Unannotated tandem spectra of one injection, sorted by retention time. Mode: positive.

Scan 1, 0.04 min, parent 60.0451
Peak: 60.0644 / 100; Peak: 60.0451 / 53; Peak: 60.0585 / 29.

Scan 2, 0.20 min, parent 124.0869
Peak: 124.0872 / 100; Peak: 119.0191 / 34; Peak: 83.0609 / 13; Peak: 101.0089 / 8; Peak: 107.0605 / 2.

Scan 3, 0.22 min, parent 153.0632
Peak: 153.0644 / 100; Peak: 136.0866 / 51; Peak: 102.0682 / 28.

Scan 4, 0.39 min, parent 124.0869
Peak: 124.0868 / 100; Peak: 119.0190 / 43; Peak: 83.0607 / 11; Peak: 101.0087 / 10; Peak: 107.0609 / 3.

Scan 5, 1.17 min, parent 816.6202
Peak: 184.0731 / 100; Peak: 758.5687 / 16; Peak: 86.0969 / 16; Peak: 124.9999 / 7.

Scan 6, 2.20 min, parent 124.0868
Peak: 124.0869 / 100; Peak: 119.0191 / 64; Peak: 101.0086 / 17; Peak: 83.0610 / 14.

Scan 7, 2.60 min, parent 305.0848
Peak: 173.0433 / 100; Peak: 305.0852 / 21; Peak: 159.0276 / 11.

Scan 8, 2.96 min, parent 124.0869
Peak: 119.0191 / 100; Peak: 124.0872 / 94; Peak: 101.0088 / 23; Peak: 83.0607 / 13.

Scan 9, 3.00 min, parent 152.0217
Peak: 59.0736 / 100; Peak: 58.0658 / 85; Peak: 152.0216 / 34; Peak: 122.8739 / 17.

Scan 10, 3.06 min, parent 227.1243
Peak: 114.0663 / 100; Peak: 184.0993 / 96; Peak: 85.0289 / 55; Peak: 185.1067 / 5.

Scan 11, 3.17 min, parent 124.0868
Peak: 124.0876 / 100; Peak: 119.0190 / 82; Peak: 101.0086 / 20; Peak: 83.0610 / 14.

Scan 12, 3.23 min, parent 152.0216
Peak: 59.0737 / 100; Peak: 58.0660 / 87; Peak: 123.8764 / 16.

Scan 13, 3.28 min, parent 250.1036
Peak: 105.0007 / 100; Peak: 161.0627 / 37; Peak: 143.0527 / 12; Peak: 209.9711 / 5.

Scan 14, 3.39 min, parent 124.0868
Peak: 124.0868 / 100; Peak: 119.0191 / 90; Peak: 101.0089 / 18; Peak: 83.0610 / 14.

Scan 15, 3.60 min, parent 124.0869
Peak: 124.0871 / 100; Peak: 119.0191 / 88; Peak: 101.0087 / 21; Peak: 83.0609 / 14.

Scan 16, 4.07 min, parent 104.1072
Peak: 104.1072 / 100; Peak: 60.0815 / 29; Peak: 58.0659 / 15; Peak: 66.8037 / 3.

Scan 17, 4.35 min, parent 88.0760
Peak: 88.0762 / 100; Peak: 58.0658 / 35; Peak: 70.0658 / 6; Peak: 64.0531 / 5; Peak: 51.9937 / 4.

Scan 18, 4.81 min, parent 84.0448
Peak: 84.0449 / 100; Peak: 56.0502 / 40.

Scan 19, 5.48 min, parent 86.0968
Peak: 86.0969 / 100; Peak: 69.0705 / 10; Peak: 80.6210 / 2; Peak: 77.1940 / 1; Peak: 75.3497 / 1.

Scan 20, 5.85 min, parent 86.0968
Peak: 86.0969 / 100; Peak: 69.0705 / 13; Peak: 57.0581 / 2.

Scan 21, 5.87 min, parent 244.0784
Peak: 244.0790 / 100; Peak: 226.0689 / 21; Peak: 102.8991 / 6; Peak: 98.8661 / 4.

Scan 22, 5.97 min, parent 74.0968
Peak: 74.0970 / 100; Peak: 58.0657 / 11; Peak: 56.0502 / 7; Peak: 59.0737 / 3; Peak: 59.6618 / 1; Peak: 65.8060 / 1.

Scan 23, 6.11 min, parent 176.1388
Peak: 118.0863 / 100; Peak: 50.0192 / 13.

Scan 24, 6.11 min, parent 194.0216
Peak: 194.0221 / 100; Peak: 135.0440 / 13; Peak: 58.0658 / 3.

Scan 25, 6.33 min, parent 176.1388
Peak: 132.0211 / 100; Peak: 118.0864 / 33; Peak: 94.0658 / 7.

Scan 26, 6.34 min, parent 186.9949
Peak: 88.0221 / 100; Peak: 104.9924 / 62; Peak: 83.0860 / 11; Peak: 67.9152 / 5.

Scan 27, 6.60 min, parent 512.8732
Peak: 136.9400 / 100; Peak: 234.9168 / 32; Peak: 176.8751 / 29; Peak: 316.9196 / 20; Peak: 218.9433 / 14; Peak: 178.8730 / 14; Peak: 332.8940 / 4.

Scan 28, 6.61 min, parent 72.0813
Peak: 72.0814 / 100; Peak: 55.0550 / 85; Peak: 57.0580 / 46; Peak: 56.0502 / 11; Peak: 53.0393 / 5.

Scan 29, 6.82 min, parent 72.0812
Peak: 55.0549 / 100; Peak: 72.0813 / 99; Peak: 57.0580 / 50; Peak: 56.0502 / 12; Peak: 53.0393 / 5.

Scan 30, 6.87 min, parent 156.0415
Peak: 156.0419 / 100; Peak: 74.0969 / 24; Peak: 130.0629 / 12; Peak: 112.0526 / 4.

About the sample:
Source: Homo sapiens
Mass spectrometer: Q-Exactive HF
Time: after training
Treatment: after mindfulness training
Data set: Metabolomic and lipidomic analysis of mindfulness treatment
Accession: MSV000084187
